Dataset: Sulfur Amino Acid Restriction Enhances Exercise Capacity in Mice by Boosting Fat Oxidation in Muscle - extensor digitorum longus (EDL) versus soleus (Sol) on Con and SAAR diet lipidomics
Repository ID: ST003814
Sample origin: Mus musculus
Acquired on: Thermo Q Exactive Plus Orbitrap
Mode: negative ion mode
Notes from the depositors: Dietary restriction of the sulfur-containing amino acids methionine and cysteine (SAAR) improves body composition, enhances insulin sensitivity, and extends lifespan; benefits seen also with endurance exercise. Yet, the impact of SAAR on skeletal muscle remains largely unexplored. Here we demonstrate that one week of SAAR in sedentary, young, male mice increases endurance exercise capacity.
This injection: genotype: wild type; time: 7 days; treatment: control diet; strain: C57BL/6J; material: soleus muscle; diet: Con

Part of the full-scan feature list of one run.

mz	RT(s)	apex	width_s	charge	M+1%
611.469	584	9.1e5	7	1	47
314.042	584	6.8e5	19	-	-
427.307	584	3.1e5	14	-	-
609.474	584	2.1e5	28	-	-
489.097	584	2.0e5	8	-	-
558.449	584	2.0e5	7	-	-
466.398	584	1.8e5	13	-	-
385.275	584	1.5e5	24	-	-
411.194	584	1.4e5	10	-	-
633.450	585	6.2e5	10	1	50
389.291	585	5.9e5	18	1	27
771.468	585	3.6e5	10	1	50
469.354	585	3.1e5	13	-	-
478.053	585	2.5e5	18	-	-
557.479	585	2.1e5	6	-	-
355.322	585	2.0e5	15	-	-
721.565	585	1.6e5	10	-	-
355.202	585	1.4e5	6	-	-
439.343	585	1.4e5	17	-	-
563.409	587	9.5e5	10	1	34
289.217	587	8.7e5	8	1	22
685.397	587	5.0e5	15	1	48
379.247	587	3.8e5	8	-	-
523.437	587	2.8e5	21	-	-
645.412	587	2.3e5	7	-	-
391.208	587	2.1e5	6	-	-
460.082	587	1.9e5	7	-	-
388.285	587	1.6e5	7	-	-
701.391	588	3.1e5	10	1	68
551.408	588	2.2e5	7	-	-
249.150	588	2.0e5	10	-	-
363.290	588	1.9e5	46	-	-
477.394	588	1.8e5	7	-	-
458.086	588	1.6e5	8	-	-
853.508	588	1.6e5	28	-	-
331.227	588	1.6e5	15	-	-
664.965	588	1.5e5	25	-	-
371.259	588	1.4e5	19	-	-
256.236	590	1.1e6	13	-	-
583.494	590	4.2e5	7	-	-
553.227	590	2.6e5	6	-	-
351.290	590	2.0e5	28	-	-
631.495	590	1.9e5	7	-	-
811.496	590	1.4e5	19	-	-
453.179	590	1.4e5	13	-	-
760.586	591	5.9e5	11	1	56
733.566	591	5.3e5	11	1	53
757.610	591	4.5e5	11	1	52
719.427	591	3.1e5	14	1	55
393.259	591	2.6e5	8	-	-
491.098	591	2.0e5	19	-	-
950.489	591	1.4e5	22	-	-
407.353	591	1.4e5	10	-	-
391.262	592	6.6e5	8	-	-
479.411	592	4.7e5	29	1	33
973.630	592	3.5e5	8	1	65
687.411	592	2.1e5	14	-	-
569.458	592	2.0e5	8	-	-
534.070	592	1.7e5	11	-	-
536.067	592	1.5e5	13	-	-
498.140	592	1.5e5	6	-	-
312.689	592	1.4e5	4	-	-
657.510	594	1.2e6	13	1	44
591.442	594	7.0e5	10	1	51
301.389	594	6.5e5	11	-	-
477.224	594	5.4e5	19	1	31
397.226	594	4.7e5	21	-	-
810.492	594	2.7e5	24	-	-
643.459	594	2.2e5	6	-	-
656.394	594	1.8e5	10	1	33
523.473	594	1.7e5	19	-	-
409.369	595	9.7e5	15	-	-
350.176	595	6.6e5	11	1	20
383.317	595	4.6e5	10	1	22
265.217	595	2.9e5	12	-	-
670.409	595	1.9e5	11	-	-
263.950	595	1.7e5	21	-	-
359.177	597	5.0e5	18	-	-
439.379	597	3.9e5	15	1	37
359.221	597	2.8e5	13	-	-
302.391	597	2.6e5	10	-	-
848.566	597	2.6e5	24	1	65
601.425	597	1.9e5	13	1	58
373.275	597	1.8e5	43	-	-
586.433	597	1.5e5	40	-	-
623.410	597	1.5e5	13	-	-
993.860	598	9.2e5	7	1	71
579.442	598	3.4e5	13	1	36
491.411	598	2.7e5	22	-	-
453.359	598	1.9e5	39	-	-
492.414	598	1.7e5	7	-	-
379.229	598	1.6e5	15	-	-
386.195	599	4.5e5	17	-	-
530.197	599	4.0e5	17	1	52
864.561	599	3.8e5	18	1	48
410.372	599	2.7e5	17	-	-
819.649	599	2.7e5	7	1	55
811.588	599	2.1e5	14	1	68
437.192	599	1.7e5	10	-	-
842.478	599	1.5e5	10	-	-
369.205	599	1.4e5	18	-	-
361.173	599	1.4e5	8	-	-
725.642	601	5.6e5	8	1	57
793.629	601	4.0e5	7	1	38
485.348	601	1.7e5	14	-	-
679.635	601	1.5e5	8	-	-
360.180	601	1.5e5	12	-	-
427.166	601	1.5e5	7	-	-
547.226	601	1.4e5	21	-	-
683.595	602	5.8e5	10	1	51
933.860	602	3.9e5	10	1	59
686.569	602	3.7e5	12	-	-
497.421	602	3.5e5	18	-	-
385.169	602	3.5e5	7	-	-
481.298	602	2.2e5	15	-	-
471.348	602	2.1e5	28	-	-
381.262	602	1.6e5	11	-	-
393.338	603	8.3e5	10	1	26
465.224	603	4.8e5	18	-	-
659.550	603	3.7e5	14	1	60
439.252	603	3.7e5	22	1	29
999.870	603	1.8e5	7	-	-
949.630	603	1.8e5	11	-	-
761.913	603	1.7e5	14	-	-
688.417	603	1.6e5	12	-	-
555.442	605	1.4e6	10	1	40
335.220	605	1.2e6	11	1	18
577.424	605	5.3e5	11	1	41
507.442	605	4.7e5	8	1	27
831.556	605	4.5e5	14	1	69
404.296	605	3.9e5	13	-	-
829.631	605	2.8e5	10	1	47
707.427	605	2.6e5	14	1	60
775.620	605	2.5e5	25	1	70
860.448	605	2.4e5	11	-	-
862.444	605	1.9e5	14	1	66
993.789	605	1.7e5	8	-	-
464.056	605	1.7e5	14	-	-
823.622	605	1.4e5	13	-	-
745.610	606	1.4e6	15	1	52
699.601	606	8.9e5	12	1	60
841.627	606	8.5e5	17	1	38
397.205	606	6.2e5	12	1	27
367.321	606	3.9e5	14	-	-
511.437	606	3.8e5	24	1	40
857.594	606	3.8e5	11	1	57
912.561	606	2.7e5	29	-	-
997.764	606	2.4e5	10	1	62
462.059	606	1.9e5	12	-	-
377.306	606	1.7e5	36	-	-
543.442	606	1.6e5	13	-	-
687.573	606	1.6e5	10	-	-
239.121	606	1.4e5	7	-	-
813.597	608	7.5e5	17	1	65
425.400	608	5.3e5	12	1	39
779.589	608	5.2e5	17	1	66
965.759	608	4.4e5	14	1	73
253.092	608	3.7e5	10	-	-
806.607	608	3.7e5	17	1	44
760.293	608	3.5e5	12	1	51
537.452	608	3.3e5	18	1	40
495.442	608	3.2e5	11	1	37
302.390	608	2.8e5	7	-	-
525.452	608	2.6e5	11	-	-
763.277	608	2.5e5	7	1	50
789.636	608	2.3e5	14	1	65
761.943	608	2.3e5	10	-	-
759.973	608	1.5e5	10	-	-
567.442	608	1.4e5	12	-	-
852.614	608	1.4e5	4	-	-
941.829	609	5.6e5	10	1	62
282.244	609	2.8e5	8	-	-
505.426	609	1.8e5	10	-	-
795.501	609	1.5e5	11	-	-
291.233	610	4.3e5	15	1	24
831.491	610	2.5e5	10	1	44
425.218	610	2.5e5	11	-	-
319.228	610	2.0e5	10	-	-
848.444	610	1.9e5	7	-	-
387.291	610	1.7e5	50	-	-
785.448	610	1.7e5	8	1	54
372.291	612	1.4e6	10	1	25
242.176	612	5.4e5	10	-	-
499.364	612	4.8e5	10	1	36
896.565	612	3.1e5	35	1	52
840.539	612	1.8e5	17	1	37
405.300	612	1.6e5	24	-	-
217.003	612	1.4e5	28	-	-
641.426	612	1.4e5	17	-	-
269.249	613	1.4e6	38	1	21
281.249	613	1.1e6	17	1	21
938.576	613	1.4e5	29	-	-
421.369	615	7.0e5	18	1	30
854.519	616	7.3e5	35	-	-
311.259	617	2.0e5	11	-	-
711.448	617	1.5e5	7	1	55
479.374	617	1.5e5	18	-	-
459.361	619	5.4e5	11	1	28
505.388	619	2.7e5	11	1	29
957.590	619	2.7e5	38	1	53
486.380	619	1.8e5	11	-	-
335.179	619	1.7e5	11	-	-
301.388	619	1.6e5	8	-	-
405.224	619	1.4e5	6	-	-
940.591	619	1.4e5	45	-	-
386.328	620	1.4e6	10	1	28
323.221	620	9.1e5	8	1	18
362.284	620	1.7e5	8	-	-
568.531	620	1.5e5	6	-	-
713.583	620	1.4e5	10	-	-
904.557	622	1.4e5	20	-	-
956.587	623	4.8e5	33	-	-
757.611	623	4.1e5	11	1	49
761.590	623	2.1e5	10	-	-
556.422	623	2.0e5	14	-	-
493.426	624	1.2e6	15	1	35
497.291	624	6.2e5	10	1	28
257.819	624	4.4e5	68	-	-
439.416	624	3.1e5	11	1	35
397.332	624	2.9e5	11	-	-
733.566	624	2.8e5	14	1	50
467.374	624	2.3e5	14	1	31
846.551	624	2.2e5	21	-	-
794.497	624	2.0e5	45	-	-
219.845	624	2.0e5	43	-	-
655.443	624	1.9e5	10	1	54
577.484	624	1.5e5	10	-	-
409.236	626	1.4e6	10	1	28
283.243	626	9.3e5	8	1	18
488.074	626	4.4e5	8	-	-
836.509	626	4.0e5	32	1	59
655.473	626	2.6e5	8	1	52
963.583	626	2.5e5	11	1	78
435.384	626	1.8e5	15	-	-
368.316	626	1.5e5	7	-	-
529.403	626	1.4e5	17	-	-
490.072	627	4.6e5	7	-	-
975.547	627	4.5e5	10	1	55
443.239	627	4.5e5	7	-	-
461.348	627	4.4e5	8	1	44
630.459	627	3.5e5	7	-	-
337.193	627	3.2e5	11	-	-
696.426	627	2.5e5	10	-	-
341.306	627	2.5e5	15	-	-
363.210	627	2.4e5	8	-	-
367.285	627	2.3e5	38	-	-
961.568	627	1.8e5	10	1	85
632.476	627	1.8e5	7	-	-
436.206	627	1.7e5	59	-	-
872.567	627	1.7e5	32	1	64
364.211	627	1.6e5	8	-	-
773.641	627	1.5e5	6	-	-
653.456	627	1.5e5	8	-	-
625.505	627	1.4e5	18	-	-
979.844	629	1.4e6	8	1	68
583.474	629	1.2e6	8	1	54
581.456	629	1.1e6	8	1	48
349.157	629	9.6e5	8	1	20
440.074	629	7.3e5	7	1	20
605.456	629	6.3e5	8	1	45
255.822	629	4.5e5	70	-	-
607.474	629	4.2e5	8	1	43
555.325	629	4.2e5	8	1	29
280.082	629	3.2e5	6	-	-
631.474	629	2.6e5	8	-	-
959.876	629	2.5e5	10	1	55
444.068	629	2.3e5	7	-	-
205.160	629	2.0e5	8	-	-
595.494	629	1.8e5	42	-	-
259.816	629	1.6e5	45	-	-
491.239	629	1.5e5	7	-	-
732.294	630	6.0e5	10	1	25
551.468	630	4.4e5	25	-	-
482.068	630	4.2e5	10	1	27
433.332	630	3.3e5	10	1	29
293.249	630	2.4e5	31	-	-
339.233	630	1.8e5	13	-	-
201.802	630	1.7e5	54	-	-
221.843	630	1.7e5	41	-	-
295.264	631	5.5e5	14	1	28
855.523	631	3.7e5	43	1	65
355.322	631	2.7e5	38	-	-
582.482	631	2.1e5	20	-	-
839.529	631	1.7e5	41	-	-
425.364	631	1.5e5	22	-	-
242.176	633	7.0e5	11	1	17
279.377	633	5.5e5	7	-	-
709.469	633	5.5e5	7	1	61
506.093	633	2.4e5	8	-	-
508.090	633	1.8e5	7	-	-
315.233	634	1.2e6	32	1	25
467.410	634	6.0e5	11	1	30
767.688	634	2.5e5	10	1	51
473.377	634	1.7e5	7	-	-
427.234	636	1.0e6	10	1	26
861.501	636	7.8e5	10	1	50
581.479	636	4.7e5	20	-	-
637.470	636	3.0e5	13	-	-
697.469	636	1.9e5	7	1	40
471.260	636	1.8e5	10	-	-
365.306	636	1.7e5	39	-	-
353.270	636	1.4e5	14	-	-
341.270	637	1.3e6	20	1	19
755.475	637	9.3e5	10	1	51
669.458	637	4.2e5	11	1	52
415.322	637	3.1e5	10	-	-
649.469	637	3.0e5	8	1	50
770.663	637	2.2e5	10	1	56
670.409	637	1.7e5	10	-	-
380.992	637	1.6e5	10	-	-
791.451	638	1.0e6	10	1	45
220.147	638	7.4e5	14	1	16
665.501	638	3.4e5	13	1	48
383.354	638	2.8e5	13	-	-
507.442	638	2.1e5	24	-	-
552.471	638	2.0e5	29	-	-
869.468	638	1.4e5	10	-	-
787.658	640	1.2e6	11	1	54
790.632	640	1.2e6	11	1	55
818.468	640	6.9e5	10	1	50
523.473	640	5.3e5	15	1	36
766.614	640	2.0e5	13	-	-
737.285	640	1.9e5	18	-	-
887.620	640	1.8e5	10	1	46
638.472	640	1.4e5	15	-	-
949.604	641	2.8e5	11	1	66
341.248	641	2.1e5	21	-	-
920.566	641	2.0e5	28	1	58
699.190	643	8.5e5	14	1	40
467.239	643	5.4e5	17	1	33
553.484	643	4.2e5	11	1	35
365.268	643	2.4e5	13	-	-
643.438	643	1.6e5	14	1	58
753.280	644	5.4e5	15	1	29
994.523	644	3.3e5	11	1	56
411.252	644	2.3e5	10	-	-
483.314	644	2.0e5	10	-	-
586.469	644	1.8e5	13	-	-
511.400	644	1.8e5	11	-	-
549.242	644	1.6e5	18	-	-
469.332	644	1.5e5	14	-	-
651.521	644	1.4e5	47	-	-
728.258	644	1.4e5	17	-	-
607.474	645	9.4e5	8	1	35
399.221	645	7.9e5	13	1	24
519.312	645	5.7e5	8	-	-
441.267	645	3.9e5	8	1	22
711.459	645	3.6e5	13	1	53
388.211	645	3.4e5	13	1	29
633.490	645	3.2e5	7	-	-
532.213	645	2.9e5	10	-	-
955.678	645	2.5e5	8	1	71
587.505	645	2.5e5	8	1	61
999.560	645	2.3e5	10	-	-
655.472	645	2.0e5	7	1	54
978.527	645	2.0e5	8	-	-
363.189	645	1.8e5	11	-	-
389.306	645	1.8e5	52	-	-
502.297	645	1.8e5	11	-	-
381.245	645	1.7e5	6	-	-
892.592	645	1.6e5	13	1	53
304.408	647	2.2e5	14	-	-
468.088	647	2.1e5	15	-	-
443.194	647	1.7e5	13	-	-
687.411	647	1.4e5	21	1	60
481.113	647	1.4e5	10	-	-
361.192	648	5.3e5	14	-	-
415.216	648	2.2e5	8	-	-
416.317	648	2.1e5	7	-	-
876.597	648	1.7e5	21	-	-
492.346	648	1.4e5	6	-	-
750.305	650	1.0e6	25	1	35
303.060	650	8.7e5	14	-	-
464.074	650	7.8e5	10	1	16
626.272	650	3.0e5	7	-	-
475.234	650	2.5e5	13	-	-
745.461	650	2.2e5	7	-	-
307.264	650	2.1e5	36	-	-
833.574	650	2.0e5	6	-	-
820.513	650	1.9e5	31	-	-
727.263	650	1.9e5	17	-	-
631.423	650	1.9e5	14	-	-
557.435	650	1.8e5	28	-	-
565.520	650	1.5e5	7	-	-
734.310	651	8.3e5	19	-	-
663.458	651	7.2e5	10	1	45
325.275	651	6.6e5	10	-	-
983.876	651	4.6e5	15	1	67
393.278	651	3.8e5	8	-	-
686.400	651	3.8e5	15	-	-
946.524	651	3.4e5	12	-	-
733.566	651	3.1e5	14	-	-
859.678	651	3.1e5	7	-	-
962.572	651	2.5e5	15	-	-
977.561	651	1.8e5	14	-	-
256.109	652	1.3e6	10	-	-
935.876	652	1.2e6	14	1	60
219.891	652	1.2e6	12	-	-
521.458	652	5.0e5	26	-	-
472.299	652	4.7e5	7	1	32
